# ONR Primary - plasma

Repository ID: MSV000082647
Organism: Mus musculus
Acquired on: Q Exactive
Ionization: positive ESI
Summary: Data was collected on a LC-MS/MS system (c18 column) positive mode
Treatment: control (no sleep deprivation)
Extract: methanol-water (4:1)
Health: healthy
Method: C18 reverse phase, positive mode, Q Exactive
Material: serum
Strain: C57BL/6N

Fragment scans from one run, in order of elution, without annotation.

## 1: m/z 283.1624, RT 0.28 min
166.0838 (100), 140.0681 (54), 283.1624 (12), 167.0874 (3), 74.0967 (2), 96.9217 (1)

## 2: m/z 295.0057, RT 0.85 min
248.9737 (100), 167.0019 (49), 185.0115 (44), 266.9845 (32), 230.9632 (30), 130.0650 (27), 148.9916 (21), 271.9895 (13), 233.9763 (9), 289.9998 (7), 211.8553 (7), 170.9928 (7), 252.9102 (6), 84.9597 (6), 65.9971 (5)

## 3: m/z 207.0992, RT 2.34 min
84.9598 (100), 125.9863 (31), 143.9969 (30), 207.0995 (11), 102.9703 (11), 167.0130 (7), 184.9696 (4), 190.0324 (4), 149.0598 (2), 120.9809 (2), 162.0077 (2), 158.0127 (1), 58.0658 (1)

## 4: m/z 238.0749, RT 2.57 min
215.0589 (100), 59.0496 (41), 233.0693 (28), 206.1176 (25), 238.0756 (21), 197.0482 (16), 56.9653 (5), 229.0747 (5), 214.9148 (5), 215.0801 (4), 172.9414 (4), 84.9601 (4), 173.0484 (3), 178.1217 (3), 195.9582 (3), 134.9032 (3), 215.0092 (3), 81.0705 (3)

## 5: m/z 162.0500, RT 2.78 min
139.9820 (100), 84.9598 (96), 121.9576 (27), 116.9660 (26), 80.9452 (24), 102.9704 (13), 125.9862 (10), 138.9855 (10), 143.9969 (9), 98.9555 (8), 137.9871 (6), 105.0699 (6), 140.0298 (5), 91.0541 (3), 120.0442 (3), 60.9581 (2), 118.0279 (2), 107.0853 (2)

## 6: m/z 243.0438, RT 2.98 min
197.0120 (100), 179.0008 (34), 215.0223 (29), 220.0285 (21), 105.0335 (18), 220.9925 (8), 160.9906 (7), 184.1332 (6), 211.0285 (3), 138.1275 (3), 56.9652 (3), 226.1432 (3), 197.1638 (2), 202.0166 (2), 116.9636 (2), 243.0438 (2), 180.1385 (1), 219.9962 (1)

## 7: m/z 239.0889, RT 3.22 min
239.0891 (100), 89.0600 (17), 95.0854 (13), 207.1492 (11), 221.1176 (8), 163.1124 (7), 175.0283 (6), 70.0653 (6), 99.0443 (6), 131.1385 (6), 81.0700 (6), 175.1109 (5), 119.0866 (5), 125.0950 (5), 115.9574 (5)

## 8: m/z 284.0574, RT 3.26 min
261.0417 (100), 284.0573 (22), 243.0318 (14), 225.0197 (10), 187.0056 (6), 262.0443 (5), 89.0599 (3), 275.0580 (2), 72.9376 (2), 90.9481 (2), 205.0163 (2), 260.9339 (2), 95.0859 (2), 95.0491 (1), 280.3057 (1), 67.0546 (1), 181.0184 (1), 128.9642 (1)

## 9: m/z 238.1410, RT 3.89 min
238.1416 (100), 95.0853 (28), 93.0701 (23), 115.9575 (22), 81.0700 (19), 89.0596 (18), 67.0546 (16), 162.1483 (14), 98.1151 (14), 69.0703 (13)

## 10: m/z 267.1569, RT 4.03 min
267.1564 (100), 95.0854 (6), 217.1218 (6), 175.1116 (5), 99.0804 (5), 71.0493 (5), 249.1467 (4), 189.1277 (4), 193.1207 (3), 99.0440 (3), 171.1171 (3), 91.0545 (3), 85.0645 (3), 93.0700 (3), 93.8722 (2)

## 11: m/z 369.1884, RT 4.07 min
369.1873 (100), 337.1162 (8), 317.9803 (7), 128.9913 (7), 52.0732 (5)

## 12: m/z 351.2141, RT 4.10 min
318.2060 (100), 319.2094 (30), 286.1801 (18), 290.2099 (18), 329.0913 (17), 267.0906 (5), 291.2154 (5), 258.1867 (4), 311.1141 (4), 320.2127 (4), 329.1268 (4), 311.0802 (4), 340.1273 (3)

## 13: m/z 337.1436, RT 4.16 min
273.1007 (100), 291.1111 (73), 255.0903 (35), 296.1167 (17), 314.1270 (5), 232.9296 (5), 199.0650 (5), 278.1064 (3), 108.9131 (3), 286.2106 (3), 98.0778 (3)

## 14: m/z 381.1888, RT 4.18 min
381.1859 (100), 362.2333 (33), 363.2368 (6), 245.2224 (5)

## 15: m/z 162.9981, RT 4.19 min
100.0244 (100), 139.9821 (57), 121.9578 (49), 118.0349 (35), 82.0139 (27), 123.0402 (24), 140.0296 (19), 116.9661 (18), 145.0647 (18), 80.9452 (16), 117.0698 (11), 80.9314 (10), 139.9687 (8), 84.9598 (7), 105.0335 (6), 141.0509 (6), 140.9726 (5), 98.9557 (4)

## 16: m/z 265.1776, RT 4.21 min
265.1769 (100), 109.0648 (3), 95.0856 (3), 232.1683 (2), 135.1167 (2), 81.0698 (2), 207.1361 (2), 99.0434 (2), 177.1268 (2), 133.1013 (1), 93.0698 (1), 65.0160 (1), 97.8607 (1)

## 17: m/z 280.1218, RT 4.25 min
257.1063 (100), 275.1164 (26), 280.1228 (19), 239.0956 (14), 95.0490 (6), 84.9598 (5), 95.0855 (5), 264.7727 (3), 81.0700 (3), 197.1884 (3), 204.0440 (3), 62.0522 (2), 70.8817 (2)

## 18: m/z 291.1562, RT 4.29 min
291.1568 (100), 273.1838 (9), 227.0948 (6), 226.9232 (5), 269.0578 (5), 245.1073 (5), 177.1253 (5), 137.0950 (5), 99.0803 (4), 93.1261 (4), 161.0134 (4), 181.1095 (4), 81.0706 (4), 55.0424 (3)

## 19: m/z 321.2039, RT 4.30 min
321.2033 (100), 257.1048 (8), 67.0548 (4), 274.2285 (4), 69.9859 (4), 94.8860 (4), 52.9903 (3)

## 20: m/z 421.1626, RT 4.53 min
421.1628 (100), 125.9359 (27), 257.1135 (13), 341.2060 (9), 357.2014 (7), 51.9091 (4)

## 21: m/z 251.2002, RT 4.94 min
251.1988 (100), 95.0855 (52), 81.0701 (44), 233.1901 (35), 109.1012 (35), 67.0545 (30), 135.1166 (26), 137.0961 (26), 191.1425 (25), 215.1794 (24), 97.0648 (22), 119.0853 (21), 133.1012 (21), 155.1066 (21), 93.0699 (21), 121.1010 (20), 123.1169 (19), 107.0855 (18)

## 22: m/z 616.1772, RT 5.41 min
616.1756 (100), 557.1599 (61), 59.0496 (10), 498.1484 (7), 548.7645 (7), 149.0974 (6), 115.8873 (6), 300.1550 (6)

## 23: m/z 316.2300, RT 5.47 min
316.2266 (100), 254.2491 (19), 81.0697 (16), 84.9601 (12), 115.1438 (11), 219.7847 (11), 54.8973 (10), 114.0354 (10), 59.9989 (9), 85.9361 (9), 75.9290 (9)

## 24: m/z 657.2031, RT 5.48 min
616.1769 (100), 557.1625 (35), 617.1807 (20), 89.0598 (6), 558.1650 (6), 498.1498 (3), 572.5444 (2), 511.3773 (2)

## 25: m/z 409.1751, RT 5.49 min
409.1754 (100), 351.1604 (4)

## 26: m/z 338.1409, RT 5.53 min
315.1248 (100), 297.1133 (84), 338.1419 (42), 232.9286 (11), 84.9598 (10), 316.1296 (7), 295.0993 (7), 329.1416 (7), 81.0701 (6), 162.0908 (5), 298.1151 (5), 319.2272 (5), 313.1125 (5), 258.2306 (5), 83.0855 (4)

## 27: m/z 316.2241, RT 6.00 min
316.2249 (100), 93.0696 (2), 57.0704 (2), 109.1014 (2), 83.0853 (2), 69.0702 (2), 278.8341 (2), 67.0545 (2), 309.9204 (2), 57.0339 (2), 85.1064 (2), 81.0698 (2), 93.9750 (2)

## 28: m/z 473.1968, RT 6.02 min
473.1975 (100), 455.1860 (40), 319.1946 (26), 154.9417 (24), 337.2045 (23), 210.9677 (23), 172.9523 (20), 228.9785 (15), 136.9309 (13), 360.2199 (7), 399.1604 (5), 190.9631 (4), 192.9571 (4), 233.9833 (2), 195.9678 (2), 456.1894 (2), 177.9578 (2), 320.1956 (2)

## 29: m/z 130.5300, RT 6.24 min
87.0040 (100), 113.9636 (33), 77.9989 (25), 110.0199 (16), 88.0042 (11), 94.0118 (7), 96.0092 (4), 86.0064 (4), 99.0135 (3), 97.0095 (3), 111.0201 (3), 85.0067 (2), 115.9639 (2), 72.9373 (1), 90.0084 (1), 111.9682 (1), 68.9935 (1), 95.0120 (1)

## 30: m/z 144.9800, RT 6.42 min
121.9661 (100), 62.9294 (20), 144.9821 (16), 103.9555 (14), 122.0191 (4), 135.9818 (2), 131.9616 (2), 81.0145 (2), 122.9696 (1)

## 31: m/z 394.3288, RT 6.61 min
394.3291 (100), 371.2113 (1)

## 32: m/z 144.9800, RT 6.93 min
121.9661 (100), 62.9294 (22), 144.9821 (16), 103.9555 (15), 131.9617 (2), 135.9818 (2), 122.0191 (2), 81.0145 (1), 122.9698 (1)

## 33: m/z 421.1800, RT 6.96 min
339.2206 (100), 357.2315 (71), 321.2102 (40), 380.2468 (32), 362.2358 (15), 81.0697 (5), 375.2395 (4), 356.2203 (4), 95.0853 (3), 109.1009 (3), 403.1693 (3), 57.0703 (3), 93.0693 (3), 353.2372 (2), 67.0546 (2)

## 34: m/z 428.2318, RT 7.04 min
285.1732 (100), 303.1836 (61), 387.2050 (35), 341.1999 (20), 308.1889 (19), 267.1622 (14), 326.2001 (10), 286.1763 (8), 428.2360 (7), 382.2276 (5), 131.0015 (4), 304.1873 (4), 324.3252 (4), 359.2107 (4), 112.9910 (3), 149.0120 (3), 388.2075 (3), 349.2160 (3)

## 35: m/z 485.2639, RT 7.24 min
449.2860 (100), 485.2668 (24), 235.9255 (9), 224.8469 (7), 81.9956 (6), 84.0205 (6), 106.0923 (6), 83.0860 (6), 69.0545 (6), 85.9851 (6)

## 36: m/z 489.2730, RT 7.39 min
205.0382 (100), 387.2417 (66), 187.0278 (52), 131.0015 (50), 149.0124 (44), 223.0488 (42), 443.2697 (39), 313.2039 (28), 112.9909 (28), 246.0645 (17), 228.0546 (17), 331.2156 (16), 172.0282 (14), 295.1949 (13), 336.2196 (7), 154.0175 (5), 56.9653 (4), 98.9753 (4)

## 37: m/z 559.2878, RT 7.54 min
559.2889 (100), 439.3403 (11), 59.0497 (5), 142.9381 (4), 487.0366 (3)

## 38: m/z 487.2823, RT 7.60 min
451.3032 (100), 452.3066 (13), 83.0856 (4), 81.0697 (3), 266.3315 (3), 55.9350 (2)

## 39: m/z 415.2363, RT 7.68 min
376.3185 (100), 377.3218 (53), 313.2044 (43), 378.3248 (13), 331.2148 (13), 336.2202 (10), 295.1938 (8), 369.2315 (4), 415.2350 (4), 354.2318 (3), 314.2082 (2), 119.0856 (2), 374.3019 (1), 57.0704 (1)

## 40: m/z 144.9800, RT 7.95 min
121.9661 (100), 62.9294 (21), 103.9555 (20), 144.9821 (14), 131.9616 (3), 135.9818 (1), 122.9697 (1)

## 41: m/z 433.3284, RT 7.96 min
433.3285 (100), 393.1542 (22), 80.9481 (12), 81.0700 (10), 95.0857 (8), 376.3207 (8), 144.9564 (7), 57.0702 (7), 71.0860 (7), 105.0695 (6), 334.1538 (6), 67.0546 (6), 121.1010 (6)

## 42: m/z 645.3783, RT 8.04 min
217.1224 (100), 161.0600 (35), 325.2156 (34), 261.1480 (24), 175.1113 (11), 59.0495 (9), 57.0703 (3), 89.0597 (3), 326.2141 (3), 87.0441 (3), 218.1250 (2), 482.4790 (2), 177.0909 (2), 292.0294 (2), 474.2938 (2), 142.0420 (2), 57.0340 (2), 68.9786 (2)

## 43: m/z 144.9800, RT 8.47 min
121.9661 (100), 62.9295 (22), 103.9555 (20), 144.9821 (13), 131.9617 (3), 135.9817 (1), 122.9697 (1)

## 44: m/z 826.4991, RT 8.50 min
329.2420 (100), 88.9974 (29), 826.5026 (21), 432.1901 (18), 446.1708 (10), 330.2452 (8), 162.9072 (8), 476.2196 (7), 59.0496 (3), 62.9821 (3), 429.1663 (3), 450.2021 (2), 73.9448 (2)

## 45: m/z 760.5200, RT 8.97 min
148.0039 (100), 59.0496 (27), 184.0733 (26), 502.2618 (13), 484.2487 (3), 520.2718 (3), 185.0776 (3), 117.0910 (3), 87.0439 (2), 503.2595 (2), 518.7513 (2), 722.7927 (2), 376.2629 (2), 57.0340 (2), 86.0963 (1)

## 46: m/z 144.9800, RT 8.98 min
121.9661 (100), 103.9556 (24), 62.9295 (23), 144.9821 (13), 131.9616 (4), 135.9817 (1), 122.9698 (1), 80.9395 (1)

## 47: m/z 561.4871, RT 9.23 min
561.4913 (100), 95.0855 (92), 81.0700 (84), 67.0546 (53), 109.1012 (46), 69.0703 (32), 97.1011 (29), 83.0857 (28), 121.1010 (24), 543.4794 (22), 123.1164 (20), 279.2299 (19), 107.0854 (19), 135.1169 (16), 307.2625 (16), 119.0855 (15), 137.1321 (14), 93.0699 (14)

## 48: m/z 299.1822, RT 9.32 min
299.1831 (100), 69.0703 (14), 97.1012 (13), 253.1777 (11), 95.0854 (10), 71.0857 (8), 83.0856 (8), 57.0703 (6), 93.0705 (6), 257.2693 (6), 55.0550 (6), 123.9595 (6), 64.9706 (6), 81.0703 (6), 138.0904 (5)

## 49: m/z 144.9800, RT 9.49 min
121.9660 (100), 62.9294 (20), 103.9555 (18), 144.9820 (15), 131.9616 (3), 135.9817 (1), 122.9696 (1)

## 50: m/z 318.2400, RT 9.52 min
318.2404 (100), 253.8595 (17), 153.9369 (9), 276.8788 (8)

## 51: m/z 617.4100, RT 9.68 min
189.0055 (100), 203.0211 (58), 199.0261 (55), 185.0106 (55), 174.9900 (48), 213.0424 (31), 212.0217 (27), 170.9953 (25), 617.4090 (21), 59.0495 (11), 226.0376 (11), 115.9639 (11), 253.0727 (11), 157.0161 (11), 187.0058 (10), 239.0577 (10), 227.0583 (8), 240.0527 (8)

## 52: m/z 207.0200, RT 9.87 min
115.9640 (100), 156.9906 (21), 133.9745 (21), 184.0014 (9), 165.9907 (7), 207.0174 (5), 116.9725 (4), 129.9797 (3), 142.9748 (2), 138.9798 (2), 84.9456 (1), 139.9877 (1), 102.9563 (1)

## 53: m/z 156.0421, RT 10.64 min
156.0421 (100), 115.9641 (47), 74.0969 (15), 133.9745 (13), 91.0006 (12), 114.0165 (11), 130.0628 (11), 74.9377 (11), 116.9723 (4), 73.9537 (4), 132.9906 (4), 92.9480 (3), 114.9799 (3), 100.0055 (2), 103.0104 (2), 91.9643 (2), 114.0921 (2), 90.9953 (2)

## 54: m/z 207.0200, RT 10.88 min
115.9641 (100), 133.9746 (23), 156.9906 (20), 184.0016 (10), 165.9909 (6), 207.0175 (5), 116.9725 (5), 129.9797 (2), 138.9798 (2), 142.9749 (2), 139.9878 (2), 84.9458 (1), 102.9562 (1)

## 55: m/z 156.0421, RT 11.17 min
156.0420 (100), 115.9641 (46), 74.9378 (14), 74.0967 (13), 130.0631 (11), 133.9746 (9), 114.0165 (8), 91.0005 (7), 100.0061 (5), 92.9481 (3), 132.9906 (2), 91.9639 (2), 116.9718 (2), 73.9535 (2), 83.0472 (1), 51.8951 (1), 53.0425 (1)

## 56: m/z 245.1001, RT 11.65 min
180.9550 (100), 116.9517 (71), 203.9709 (46), 245.0998 (36), 134.9620 (23), 162.9447 (11), 198.9655 (11), 118.9669 (9), 130.9554 (5), 100.9567 (5), 59.9308 (4), 181.9556 (3), 204.9744 (3), 194.9720 (3), 83.1127 (2)

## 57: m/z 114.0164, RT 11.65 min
59.0607 (100), 96.0809 (90), 74.0966 (86), 69.0453 (70), 83.0604 (68), 69.0701 (57), 100.8514 (44), 73.0761 (44), 96.0442 (44), 90.0010 (43), 72.0810 (42), 72.0443 (42)

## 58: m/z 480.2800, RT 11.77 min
90.9766 (100), 126.0220 (69), 80.9481 (66), 82.9450 (46), 158.9643 (40), 218.9197 (35), 140.0682 (34), 226.9523 (24), 216.9225 (22), 384.8629 (7), 337.2513 (7), 118.8756 (7), 339.2899 (7), 227.9065 (7), 159.1167 (7), 204.2106 (6), 200.0244 (6)
